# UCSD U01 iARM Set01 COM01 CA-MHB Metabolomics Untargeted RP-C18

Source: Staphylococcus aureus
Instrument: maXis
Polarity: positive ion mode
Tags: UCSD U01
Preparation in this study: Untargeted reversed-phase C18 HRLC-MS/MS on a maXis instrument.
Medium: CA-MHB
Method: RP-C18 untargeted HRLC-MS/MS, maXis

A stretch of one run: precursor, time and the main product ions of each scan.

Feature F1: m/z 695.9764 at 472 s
87.048:999 675.455:390 81.038:337 203.129:323 693.449:241

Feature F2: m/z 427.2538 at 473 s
427.254:999 213.009:883 197.015:761 229.005:704 194.999:545 198.996:496 214.991:450 265.078:436 179.005:434 180.984:367 247.015:299 281.073:283 164.990:280 183.000:263

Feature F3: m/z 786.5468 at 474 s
786.543:999 175.139:71 117.097:54 331.222:31 783.547:29 783.181:26 184.076:24

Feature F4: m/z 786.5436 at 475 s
786.542:999 117.096:76 175.139:56 233.180:37 291.221:28 186.129:25

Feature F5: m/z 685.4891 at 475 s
175.136:999 233.176:917 117.097:660 87.051:650

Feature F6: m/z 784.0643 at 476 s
117.095:999 175.135:716 186.128:530 233.177:371 291.218:277 313.197:255 371.242:245

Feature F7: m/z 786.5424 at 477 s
786.542:999 117.096:60 175.137:40 233.179:34 186.126:18 115.080:16 313.203:15 81.037:14 737.521:12 176.141:10 784.560:10 284.821:9

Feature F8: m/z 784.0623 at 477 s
117.096:999 175.137:929 233.179:403 186.127:344 447.303:166 215.148:156 784.059:128 99.086:113 429.287:113 371.234:94 234.180:88

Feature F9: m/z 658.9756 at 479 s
157.126:999 136.069:637 429.280:450 99.086:390 117.096:346

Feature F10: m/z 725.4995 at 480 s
87.049:999 203.131:401 704.478:330 261.173:213 533.333:186 475.290:156

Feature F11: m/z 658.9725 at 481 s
157.127:999 99.084:538 117.097:401

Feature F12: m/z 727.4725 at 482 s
727.477:999 87.048:79 704.978:67 417.244:48 261.184:43

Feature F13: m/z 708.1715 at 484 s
708.172:999 357.070:553 356.074:433 358.072:425 355.075:339 224.067:239 301.063:239 361.027:234 299.065:229 223.066:211 373.104:210 300.063:206 225.062:204 360.029:199

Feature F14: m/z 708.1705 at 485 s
708.172:999 357.068:532 356.074:465 358.071:423 355.072:411 301.062:386 223.066:384 299.066:323 361.031:305 286.012:274 300.067:270 373.102:242 224.068:239 225.063:230

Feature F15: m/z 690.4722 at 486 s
690.474:999 687.141:193 687.475:138 686.800:102 687.814:53 688.147:47 157.125:38 190.906:37

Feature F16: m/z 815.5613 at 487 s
815.565:999 117.096:111 175.139:68 233.178:44 186.126:43 215.146:26

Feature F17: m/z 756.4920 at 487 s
756.496:999 87.048:96 203.131:77 733.985:41 733.485:39

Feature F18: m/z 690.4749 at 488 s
690.473:999 687.470:116 687.138:107 687.809:68 686.812:61 157.128:49

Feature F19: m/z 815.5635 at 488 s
815.562:999 117.095:70 175.136:50 233.176:30 389.255:25 291.224:23 186.126:16 313.208:15 99.088:15 447.296:14

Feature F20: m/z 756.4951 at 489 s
756.496:999 87.049:141 733.994:35 203.131:34 734.498:31 417.247:27

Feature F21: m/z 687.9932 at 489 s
157.128:999 190.905:550 487.325:341 99.084:289 117.096:285 177.125:271

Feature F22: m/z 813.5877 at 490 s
117.096:999 175.136:681 291.220:399 186.128:397 233.179:250 737.501:153 157.110:144

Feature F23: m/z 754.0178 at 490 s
87.050:999 710.386:373 733.498:356 712.378:327 175.136:320 711.372:313 515.320:281

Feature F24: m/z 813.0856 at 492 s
117.096:999 175.139:886 389.252:576 186.127:554 233.176:489 291.217:412 621.416:361 795.547:303

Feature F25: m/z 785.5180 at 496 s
785.517:999 87.050:229 117.094:43

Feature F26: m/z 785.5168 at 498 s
785.515:999 87.049:112 203.133:44

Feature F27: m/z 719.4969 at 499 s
719.495:999 607.388:66 551.330:52 663.455:48 157.126:45 495.269:40 429.298:25 99.084:23 177.123:22 117.097:22

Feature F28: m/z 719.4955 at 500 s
719.497:999 157.125:86 551.325:86 607.394:56 663.455:53 495.272:40 608.400:25 206.142:24

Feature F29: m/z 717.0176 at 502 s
157.126:999 215.172:609

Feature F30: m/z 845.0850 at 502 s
845.085:999 843.583:114 117.095:86 175.135:57 118.099:45 233.181:37 99.085:33 429.286:33 157.108:32

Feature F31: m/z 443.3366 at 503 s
443.336:999 352.681:451 353.681:235 353.184:121 399.237:94 354.689:64 354.185:61 355.182:57 107.970:54 324.651:52

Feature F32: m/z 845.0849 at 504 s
845.086:999 843.584:118 117.095:79 175.139:41 233.179:40

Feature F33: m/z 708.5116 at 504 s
551.328:999 607.392:886 663.456:686 706.487:684 495.269:617 706.157:581 706.818:378 608.393:376 664.462:311 552.329:256 704.973:193 705.473:189 609.400:155 496.268:144

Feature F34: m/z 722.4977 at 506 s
685.436:999 551.332:458 607.391:358 495.269:296 663.450:245 686.435:231 719.992:203 719.496:193 552.335:183 664.460:151 608.400:133 496.275:91 439.206:84 720.499:83

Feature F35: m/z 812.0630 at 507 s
87.051:999 203.131:458 117.095:367 229.142:318

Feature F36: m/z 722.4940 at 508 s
685.437:999 607.391:372 551.331:316 663.457:215 495.265:210 686.439:204 608.395:149 719.498:135 664.460:127 552.327:124 496.273:76 719.989:65

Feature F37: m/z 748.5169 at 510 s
748.514:999 157.129:82 607.392:47 495.259:45 99.082:36

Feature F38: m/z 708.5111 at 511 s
706.484:999 706.151:941 551.333:656 607.391:632 706.821:602 663.453:509 495.270:392 664.457:299 552.330:227 608.390:221 496.273:138 439.204:118 705.481:92 607.326:73

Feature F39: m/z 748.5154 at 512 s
748.516:999 157.127:108

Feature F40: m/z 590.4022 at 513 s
590.401:999 587.550:809 588.552:368 588.377:54

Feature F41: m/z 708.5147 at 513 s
706.488:999 706.155:901 706.823:637 607.393:349 495.272:204 663.459:186 551.334:181 608.398:159 705.467:148 704.974:90 664.453:86 462.673:83 705.820:74 552.321:65

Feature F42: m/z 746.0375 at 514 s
157.128:999 215.170:518

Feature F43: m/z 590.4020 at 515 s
590.402:999 587.553:522 588.557:259 587.483:35 588.429:34

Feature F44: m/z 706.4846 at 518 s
706.485:999 355.073:109 607.401:104 297.089:98 223.067:96 663.458:90 186.130:88 357.071:82 175.135:80 704.476:72 215.151:71 233.176:69 704.977:68 356.072:67

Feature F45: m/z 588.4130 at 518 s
117.097:999 558.022:813

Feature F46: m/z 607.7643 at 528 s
175.137:999 605.423:806 604.416:356

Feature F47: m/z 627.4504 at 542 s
624.034:999 355.072:708 223.065:539 117.096:237 359.031:229 299.065:216 356.072:216 625.042:192 175.137:175 621.428:157 371.109:151 447.290:151

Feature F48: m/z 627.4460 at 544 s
624.038:999 355.073:620 117.095:337 299.063:319 175.136:246 223.066:224 359.029:222 224.067:200 285.015:199 313.202:199 233.179:184 371.106:166 331.207:157 447.294:139

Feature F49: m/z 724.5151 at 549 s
117.096:999 175.138:748 313.201:622 233.180:559 721.430:457 244.169:434

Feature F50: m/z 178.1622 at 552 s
149.124:999 178.163:490 148.116:187 150.128:73 135.108:63 134.101:62 91.060:42

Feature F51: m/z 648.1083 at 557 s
608.420:999 648.109:747 609.426:425 646.434:67 610.427:55

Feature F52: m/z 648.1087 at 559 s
648.108:999 608.418:594 609.427:271 646.431:73 117.096:62 610.435:34 175.135:33

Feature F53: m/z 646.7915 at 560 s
608.422:999 117.095:572 186.127:326 233.181:300 389.250:248 175.138:243 157.125:210

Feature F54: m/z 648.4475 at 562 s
648.445:999 117.096:68 608.420:45 215.149:38 389.251:35 646.428:34 186.127:29 175.138:27 233.179:23 609.430:20 313.202:17 157.107:15

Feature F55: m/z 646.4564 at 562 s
175.135:999 117.095:911 186.129:692 233.183:569 505.336:511 215.146:427 608.417:407 380.246:403 255.162:350 157.110:315

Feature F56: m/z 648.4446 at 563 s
648.443:999 117.096:62 175.136:49 646.425:33 389.252:29 646.929:19 313.202:16 621.416:15 525.848:14 608.427:13 226.958:13 233.181:13 429.294:12

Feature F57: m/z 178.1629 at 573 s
149.124:999 178.162:497 148.116:148 150.128:108 135.107:87 134.099:57

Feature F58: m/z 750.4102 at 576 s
709.381:999 710.384:484 711.377:438 712.385:203 226.953:156 216.925:130 158.969:47 710.320:47 713.391:41

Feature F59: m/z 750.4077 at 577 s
709.380:999 711.381:504 710.388:466 712.384:193 226.957:113 216.927:97 713.385:41

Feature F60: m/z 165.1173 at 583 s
124.091:999 107.065:652 148.091:163 83.066:105 118.972:83 123.096:60 120.087:54
